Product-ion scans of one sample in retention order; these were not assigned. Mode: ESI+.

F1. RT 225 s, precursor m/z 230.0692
mz Height
77.0380 132
95.0488 42
100.9905 67
105.0326 946
106.0358 72
117.0007 81
145.0162 103
147.9823 128
149.0590 423
160.9902 1000
161.9948 61
163.0267 68
165.9930 96
179.0009 836
180.0035 50
184.0041 62
197.0117 561
215.0218 285

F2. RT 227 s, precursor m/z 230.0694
mz Height
77.0378 141
95.0477 55
100.9899 111
105.0329 1000
106.0362 56
117.0009 90
145.0165 118
147.9824 154
149.0593 343
160.9906 932
161.9931 90
163.0266 74
165.9933 78
179.0007 867
180.0046 77
184.0030 43
197.0117 639
215.0224 249

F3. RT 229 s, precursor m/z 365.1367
mz Height
105.0337 259
204.1419 169
251.1168 213
283.0824 240
285.0612 218
301.0996 169
348.2216 189
349.2014 1000
363.1389 213
363.1808 655
365.1363 943

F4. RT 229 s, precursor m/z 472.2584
mz Height
89.0579 11
133.0853 14
177.1111 9
233.0790 70
249.1443 7
261.1111 41
262.1115 9
263.1257 47
264.1274 9
265.1429 24
267.1191 16
267.1561 11
283.0824 9
299.0571 8
469.2486 25
469.7530 22
470.2495 10
472.2578 1000

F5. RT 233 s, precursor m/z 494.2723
mz Height
89.0602 7
149.0630 9
177.1099 7
218.1018 9
233.0744 17
234.0858 9
240.1091 10
265.1558 8
267.0594 10
281.1388 14
281.1714 12
283.1543 11
284.1426 9
287.1227 8
491.2609 28
491.7601 14
492.2821 9
494.2719 1000

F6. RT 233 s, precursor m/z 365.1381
mz Height
119.0860 180
141.0708 169
149.0597 301
167.0655 198
185.0962 191
222.1510 207
233.0800 290
251.1245 1000
293.1337 174
347.1843 240
349.2015 773
350.2021 299
363.1833 336
363.2176 268
365.1388 910

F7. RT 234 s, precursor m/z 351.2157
mz Height
120.0802 59
163.0304 42
235.0940 317
277.1051 42
286.2178 51
304.2287 55
314.2116 117
315.2222 75
332.2245 541
333.2053 137
333.2298 163
334.2076 52
335.1956 49
349.1280 63
349.1648 183
349.2039 90
349.2388 49
351.2144 1000

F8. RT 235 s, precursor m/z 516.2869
mz Height
89.0596 15
133.0854 16
177.1084 7
233.0756 8
305.1365 23
333.0621 9
513.2803 27
513.7811 13
514.2814 8
516.2870 1000

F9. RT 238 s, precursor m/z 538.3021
mz Height
89.0600 10
133.0871 12
177.1122 10
181.0493 6
196.0896 6
233.0824 10
277.1045 7
279.1189 8
321.1227 9
329.1223 6
337.1052 10
367.1854 7
535.2966 27
535.8007 8
536.3003 11
538.3005 1000

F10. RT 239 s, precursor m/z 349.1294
mz Height
81.0698 248
95.0488 228
105.0707 256
107.0857 214
123.0816 225
145.0934 242
156.0821 580
209.1348 265
332.2214 380
333.2133 341
349.1303 1000

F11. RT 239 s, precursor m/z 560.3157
mz Height
133.0875 11
144.0772 5
233.0794 7
335.1860 6
337.1073 53
338.1082 7
557.3123 19
557.8104 12
558.3060 5
560.3156 1000

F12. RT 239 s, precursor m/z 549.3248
mz Height
80.0555 44
89.0603 461
133.0861 374
134.0908 42
144.0792 132
166.0903 105
177.1137 294
221.1408 113
233.0810 152
249.1466 64
321.1707 88
323.1895 114
325.2016 56
337.1087 1000
338.1147 112
545.7971 55
546.3121 46
546.7938 51

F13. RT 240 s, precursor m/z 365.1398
mz Height
241.0803 154
249.1113 182
259.0904 109
281.0715 131
347.1849 142
349.2043 599
349.2534 338
363.1834 273
363.2194 1000
365.1414 786

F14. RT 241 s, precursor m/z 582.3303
mz Height
89.0609 10
133.0876 9
144.0788 8
237.1134 5
337.1100 5
365.1414 6
579.3207 18
579.8187 8
580.3239 6
582.3302 1000

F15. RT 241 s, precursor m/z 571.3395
mz Height
89.0599 693
133.0871 1000
134.0910 145
144.0766 519
166.0915 290
177.1142 698
184.0746 98
188.1034 185
221.1413 295
243.1228 89
287.1465 113
316.1182 129
365.1397 162
391.2040 107
567.8183 92
568.3062 189
569.2867 97
569.3211 129

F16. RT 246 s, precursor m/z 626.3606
mz Height
89.0611 17
133.0865 25
331.9615 16
477.0054 26
477.9941 20
478.9985 23
540.0198 35
541.0172 103
542.0229 18
559.0247 29
622.0392 39
623.0434 780
623.3461 28
624.0458 227
626.3605 1000

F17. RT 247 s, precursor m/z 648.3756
mz Height
89.0600 8
91.0555 5
133.0871 15
166.0942 7
177.1119 18
221.1426 12
233.0823 50
234.0813 12
335.1881 11
337.1115 60
338.1173 8
351.2165 9
383.2074 6
391.1935 5
645.3663 16
645.8705 11
646.3617 13
648.3739 1000

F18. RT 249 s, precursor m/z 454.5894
mz Height
87.0430 236
129.0559 302
149.0615 391
152.0630 248
196.0890 242
230.0537 263
233.0768 651
249.1498 585
277.2209 260
285.1854 310
287.2085 278
403.2095 245
407.1733 296
435.2949 421
436.2746 236
452.2390 457
452.2782 928
452.9162 1000

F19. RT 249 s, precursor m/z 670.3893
mz Height
133.0866 22
135.0928 12
177.1127 20
349.1700 12
667.3912 20
668.4025 13
670.3900 1000

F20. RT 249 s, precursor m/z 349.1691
mz Height
97.0662 158
105.0339 187
123.0812 185
125.0957 154
149.0613 274
176.0931 177
179.0050 158
181.0555 158
207.1077 206
247.0694 300
265.0778 311
283.0905 241
301.0974 239
333.2099 335
347.1643 152
347.1934 237
349.1720 1000

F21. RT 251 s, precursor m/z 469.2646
mz Height
89.0614 613
124.0796 191
133.0865 652
139.0535 203
140.0722 164
144.0777 307
177.1167 496
233.0780 264
261.1088 182
277.1021 197
303.1471 148
393.2210 254
466.2869 221
467.2686 1000
469.2613 834

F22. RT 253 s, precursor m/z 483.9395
mz Height
89.0620 151
102.0690 83
133.0849 163
144.0777 75
197.0138 108
206.1244 73
219.1431 75
249.1531 79
262.1344 84
284.1360 78
349.1362 77
463.2827 77
481.2758 125
481.3135 124
481.9355 210
482.2689 305
483.9397 1000

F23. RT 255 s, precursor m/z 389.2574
mz Height
119.0859 30
137.0980 27
155.0040 21
189.0497 22
217.0854 464
218.0912 70
233.0785 32
235.0943 60
387.2199 29
387.2481 31
387.2971 23
389.2585 1000

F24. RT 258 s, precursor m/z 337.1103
mz Height
335.1888 1000
337.1093 61

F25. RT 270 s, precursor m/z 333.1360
mz Height
105.0354 42
109.1016 138
125.0945 48
149.0616 142
160.9925 40
170.1195 81
290.1439 42
331.1916 36
333.1357 1000

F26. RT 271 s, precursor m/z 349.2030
mz Height
107.0866 48
109.0648 61
135.0810 80
139.0785 46
143.0847 50
149.0582 74
161.0977 52
163.1120 45
175.0729 98
209.1182 63
233.0775 64
267.1235 67
275.2047 51
291.1259 56
293.2210 55
347.1886 162
347.2400 49
349.2032 1000

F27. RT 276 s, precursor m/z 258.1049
mz Height
105.0345 1000
106.0388 149
116.9954 112
131.0858 131
147.9841 133
160.9923 468
163.0762 183
179.0022 438
187.0663 137
197.0136 234
205.0775 150

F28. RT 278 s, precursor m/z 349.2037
mz Height
105.0340 103
109.1016 83
133.1011 50
155.1123 50
160.9935 98
209.0503 59
209.1160 56
227.0600 88
245.0715 57
347.1509 279
347.1895 163
349.2056 1000

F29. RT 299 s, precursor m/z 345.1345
mz Height
105.0343 219
109.1004 59
123.0424 43
131.0864 35
135.0457 302
135.0813 49
135.1150 37
136.0501 64
149.0619 205
150.0608 43
163.0751 159
175.1106 40
179.0717 492
180.0787 52
195.0775 47
239.0705 58
239.1091 38
345.1341 1000

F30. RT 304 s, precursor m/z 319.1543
mz Height
197.1150 160
319.1549 1000

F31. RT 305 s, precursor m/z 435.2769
mz Height
124.0423 25
133.1035 22
147.0806 24
149.0603 32
191.1089 25
320.1866 21
432.3117 24
433.2581 203
433.3147 25
435.2764 1000

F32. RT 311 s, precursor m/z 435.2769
mz Height
105.0333 27
125.0940 30
133.0683 25
139.0501 25
149.0591 27
249.1491 26
335.1839 46
417.2733 25
432.2669 34
433.1821 46
433.2193 61
433.2607 197
435.2744 1000

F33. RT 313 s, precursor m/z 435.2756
mz Height
137.0940 24
139.0494 83
147.0802 23
147.1164 26
149.0634 39
160.9898 36
191.1051 23
193.1235 30
213.1146 24
233.0749 66
265.1425 62
335.1842 32
417.2591 45
432.3148 34
433.1813 31
433.2557 119
433.2977 43
435.2765 1000

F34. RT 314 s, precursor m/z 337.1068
mz Height
105.0328 34
149.0948 33
168.1400 55
269.1069 25
317.2152 55
319.2701 25
335.0875 31
335.1844 1000
335.2199 197
337.1048 155

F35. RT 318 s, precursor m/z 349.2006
mz Height
227.0561 47
347.1877 64
347.2215 130
349.1994 1000

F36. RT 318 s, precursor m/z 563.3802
mz Height
107.0864 15
165.0899 22
324.1949 16
335.1866 17
347.2281 18
351.2186 17
383.1719 19
505.2299 18
505.3168 20
560.3193 21
561.2931 30
561.3413 153
563.3788 1000

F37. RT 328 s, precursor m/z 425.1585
mz Height
93.0697 51
123.0780 50
126.0574 59
149.0588 51
359.2203 109
423.1674 58
423.2780 56
425.1597 1000

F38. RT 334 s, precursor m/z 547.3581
mz Height
97.0995 216
125.0953 570
143.1064 165
171.1010 449
189.1125 151
217.1430 180
227.1284 247
245.1405 253
249.1438 153
261.1088 147
279.1581 142
307.0930 876
308.0979 286
337.1047 488
359.2396 166
370.2331 142
387.2397 455
545.3618 1000

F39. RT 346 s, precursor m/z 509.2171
mz Height
119.0845 76
133.0643 55
163.0748 59
238.9594 61
259.1982 53
489.3110 57
506.3163 114
507.2090 54
507.2556 68
507.2956 256
509.2159 1000

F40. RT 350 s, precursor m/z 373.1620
mz Height
121.0248 65
205.0907 71
217.1192 64
240.2328 80
371.2748 200
373.1601 1000

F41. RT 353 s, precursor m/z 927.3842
mz Height
311.1249 36
365.2102 23
425.2317 33
567.2557 21
599.2657 19
627.2816 29
687.3120 28
688.3060 16
747.3294 63
748.3285 28
807.3424 87
808.3444 67
809.3512 21
867.3658 267
868.3698 132
869.3674 37
925.3652 16
927.3861 1000

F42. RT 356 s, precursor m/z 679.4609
mz Height
171.0981 12
227.1290 14
311.1307 15
337.1021 35
363.1159 23
365.1355 45
365.1942 14
365.2281 22
366.1912 15
369.1705 15
371.1902 16
381.1304 32
491.2224 20
594.2547 13
643.3519 14
677.3661 20
677.4440 62
679.4612 1000

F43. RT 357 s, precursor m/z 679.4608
mz Height
227.1271 23
337.1059 368
338.1070 88
363.1183 29
363.1763 27
364.1216 25
365.1347 408
365.1950 35
365.2302 101
366.1363 82
367.1490 21
367.2081 22
381.1282 28
415.2832 39
677.3945 120
677.4461 131
677.8885 101
679.4600 1000

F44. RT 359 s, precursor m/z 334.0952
mz Height
77.0376 27
105.0326 677
106.0358 51
149.0587 1000
150.0619 97
160.9900 317
161.9941 28
179.0007 267
180.0038 27
197.0112 189
215.0219 99
249.0417 43
267.0537 47
285.0635 21

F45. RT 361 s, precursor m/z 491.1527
mz Height
105.0325 654
106.0360 53
149.0587 930
150.0621 101
160.9900 160
179.0006 138
197.0114 97
215.0215 48
249.0429 97
267.0535 102
285.0644 55
334.0951 1000
335.0978 116
371.0797 246
372.0835 50
389.0901 75
475.1059 560
476.1090 168

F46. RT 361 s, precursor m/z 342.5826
mz Height
77.0378 44
81.0325 44
105.0326 1000
106.0356 95
149.0583 651
150.0623 72
150.9819 31
163.0759 26
176.9991 61
182.9720 72
194.9726 107
196.9523 49
204.9685 62
212.9833 113
220.9884 144
238.9994 137
265.0140 152
283.0246 116

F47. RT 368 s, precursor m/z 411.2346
mz Height
133.0620 137
138.0942 31
149.0577 70
229.0848 34
323.1632 33
411.2344 1000

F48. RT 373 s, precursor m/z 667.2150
mz Height
233.0794 125
331.1616 47
337.1031 1000
337.2317 46
338.1047 221
339.1042 65
351.1793 96
353.1011 76
355.1130 70
355.2129 54
357.1476 72
373.2237 42
663.3998 42
664.4185 140
665.2961 51
665.3457 98
665.3875 99
665.4333 76

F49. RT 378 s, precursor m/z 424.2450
mz Height
81.0686 66
83.0856 54
111.0791 47
121.0987 48
140.0085 53
149.0579 57
149.1331 73
183.1152 78
265.2509 1000
266.2539 190
282.2809 84
357.1489 95

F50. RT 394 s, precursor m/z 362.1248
mz Height
77.0378 24
105.0319 1000
106.0359 81
160.9888 246
163.0734 488
164.0777 57
179.0002 206
197.0111 119
215.0222 82
341.0670 23

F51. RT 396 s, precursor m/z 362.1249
mz Height
105.0314 1000
106.0351 139
160.9909 118
163.0733 542
164.0756 42
178.9999 156
191.1421 40
197.0093 103
279.1190 46
305.1302 52

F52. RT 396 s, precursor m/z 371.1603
mz Height
91.0513 86
93.0680 46
325.1804 57
327.2023 54
371.1603 1000

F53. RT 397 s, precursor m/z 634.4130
mz Height
124.0739 67
142.0842 563
143.0858 53
154.0847 1000
155.0883 82
172.0943 195
327.1838 66
337.1038 257
365.1336 549
366.1347 85
371.1622 78
424.3363 152
436.3409 109
454.3495 428
455.3510 74
631.3819 136
632.3691 143
632.8807 59

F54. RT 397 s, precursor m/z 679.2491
mz Height
133.0834 41
163.0725 116
309.1698 66
319.2290 49
327.1796 68
335.2227 46
337.1031 1000
338.1068 251
345.1924 125
365.1341 534
366.1350 218
371.1618 67
379.1149 83
380.1133 38
653.3701 38
676.3965 562
676.8989 451
677.3973 292

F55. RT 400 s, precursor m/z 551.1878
mz Height
105.0315 130
149.0577 1000
150.0614 99
193.0836 56
333.0921 24
548.3802 63

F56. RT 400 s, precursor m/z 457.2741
mz Height
121.0991 62
136.9205 815
154.9303 281
156.9287 53
172.9405 240
190.9539 75
271.1881 45
333.1374 310
334.1351 76
351.1494 328
352.1560 62
369.1603 419
370.1629 50
387.1672 151
454.1869 237
455.1822 109
455.3297 57
457.2729 1000

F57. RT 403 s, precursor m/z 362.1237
mz Height
77.0376 23
105.0316 1000
106.0350 75
160.9889 223
161.9925 20
163.0732 501
164.0763 55
178.9994 180
197.0095 138
215.0198 81
243.0963 99

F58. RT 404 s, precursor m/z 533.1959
mz Height
105.0316 897
106.0349 65
149.0577 54
160.9890 121
163.0732 1000
164.0766 113
178.9995 106
197.0093 81
301.1056 222
362.1235 510
363.1267 60
381.0970 327
382.1015 79
399.1083 343
400.1118 82
503.1331 856
504.1371 253
521.1434 156

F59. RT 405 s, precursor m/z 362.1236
mz Height
77.0373 24
105.0316 1000
106.0350 73
160.9887 227
163.0729 490
164.0756 56
178.9988 207
197.0100 138
215.0195 65
243.0959 124

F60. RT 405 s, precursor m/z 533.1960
mz Height
105.0316 904
106.0352 90
149.0573 129
160.9891 109
163.0728 1000
164.0766 103
178.9991 96
197.0094 76
240.0879 46
301.1048 204
362.1229 396
381.0974 332
382.1019 71
399.1077 338
400.1112 74
503.1335 777
504.1361 205
521.1439 112

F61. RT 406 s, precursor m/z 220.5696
mz Height
77.0389 69
81.0320 53
95.0480 41
105.0311 1000
106.0349 167
147.9800 138
160.9882 599
168.9920 48
178.9992 506
180.0054 43
184.0022 52
191.0122 44
194.9700 48
197.0100 379
200.9804 39
215.0197 177

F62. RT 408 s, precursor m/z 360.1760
mz Height
77.0365 25
105.0315 1000
106.0349 65
160.9886 243
163.0727 671
164.0767 57
178.9991 208
197.0093 150
215.0198 76
283.0255 27
301.0349 35
319.0474 34

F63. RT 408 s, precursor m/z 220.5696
mz Height
77.0377 159
105.0322 1000
106.0348 119
116.9991 109
147.9815 116
160.9883 593
163.0708 63
165.9925 55
178.9986 400
180.0052 48
196.9532 44
197.0102 291
215.0184 177

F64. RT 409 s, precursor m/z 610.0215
mz Height
89.0581 24
121.0630 15
124.0789 10
133.0840 39
144.0747 13
165.0882 10
166.0878 9
177.1098 21
247.2036 12
291.2293 8
407.1999 12
451.2290 18
495.2503 9
606.4235 9
607.4348 7
608.0131 90
608.3472 82
610.0184 1000

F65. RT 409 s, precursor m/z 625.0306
mz Height
133.0841 24
393.9671 26
455.9850 23
475.9895 26
477.9864 43
540.0021 117
558.0135 39
622.0244 1000
622.6874 57
623.0262 242
623.3591 37
625.0285 897

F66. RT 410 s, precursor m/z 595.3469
mz Height
89.0575 25
102.0660 12
121.0628 17
124.0788 9
133.0836 37
144.0752 12
146.0917 7
147.0782 9
166.0882 8
177.1103 22
247.2042 11
407.2025 16
451.2281 19
495.2527 10
592.4059 7
593.3371 102
593.6704 84
595.3428 1000

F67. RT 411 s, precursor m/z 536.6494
mz Height
89.0587 58
102.0663 21
121.0638 52
124.0800 22
133.0850 78
144.0757 15
165.0904 21
177.1110 40
233.0688 19
247.2049 32
407.2043 30
451.2307 38
495.2556 34
534.3380 102
534.6393 284
534.8373 74
534.9746 198
536.6451 1000

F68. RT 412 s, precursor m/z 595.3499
mz Height
89.0592 33
102.0666 10
121.0635 20
133.0850 49
166.0890 12
177.1093 10
221.1388 10
233.0713 15
247.2056 14
287.1483 9
407.2044 12
451.2290 22
495.2546 14
592.3438 12
592.8495 9
593.3402 66
593.6756 62
595.3511 1000

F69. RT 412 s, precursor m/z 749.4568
mz Height
89.0597 15
102.0675 6
121.0646 9
124.0803 7
133.0860 32
165.0911 7
177.1125 14
247.2074 15
291.2333 10
746.4431 17
746.9479 16
747.4496 8
749.4547 1000

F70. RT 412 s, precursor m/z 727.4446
mz Height
89.0595 17
102.0673 7
121.0648 11
124.0806 7
133.0861 32
146.0936 5
155.0988 5
165.0918 7
177.1129 16
247.2075 18
291.2331 13
724.4326 15
724.9327 13
725.4409 6
727.4409 1000

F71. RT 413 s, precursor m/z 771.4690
mz Height
89.0594 13
121.0646 6
124.0811 6
133.0862 25
165.0913 5
177.1122 13
247.2065 12
291.2341 12
768.4577 18
768.9595 16
769.4631 8
771.4673 1000

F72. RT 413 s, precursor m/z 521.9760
mz Height
89.0599 63
121.0649 93
133.0855 96
177.1124 52
189.0468 24
233.0707 40
247.2081 22
277.0971 40
287.1469 23
407.2073 54
451.2372 40
490.3145 22
518.3784 55
519.3818 274
519.9687 285
520.3028 280
520.3839 34
521.9733 1000

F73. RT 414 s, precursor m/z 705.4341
mz Height
89.0604 11
121.0657 7
133.0867 22
177.1136 9
247.2084 12
291.2351 8
365.1416 8
702.4229 15
702.9249 11
703.4285 8
705.4320 1000

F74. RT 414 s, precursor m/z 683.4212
mz Height
89.0603 12
121.0652 9
124.0814 6
133.0870 22
177.1140 9
247.2087 11
291.2355 9
640.3630 5
680.4097 19
680.9116 13
681.4136 7
683.4180 1000

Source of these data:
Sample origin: Homo sapiens
Mass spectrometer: maXis
Preparation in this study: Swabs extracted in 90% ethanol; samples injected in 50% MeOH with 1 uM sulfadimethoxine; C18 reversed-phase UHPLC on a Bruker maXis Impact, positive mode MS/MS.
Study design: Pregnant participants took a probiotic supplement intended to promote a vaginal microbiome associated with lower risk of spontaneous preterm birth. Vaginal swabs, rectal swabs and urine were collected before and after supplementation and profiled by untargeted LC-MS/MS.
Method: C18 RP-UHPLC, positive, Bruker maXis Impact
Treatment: after probiotic supplement
Clinical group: pregnant
Material: rectal swab
Project: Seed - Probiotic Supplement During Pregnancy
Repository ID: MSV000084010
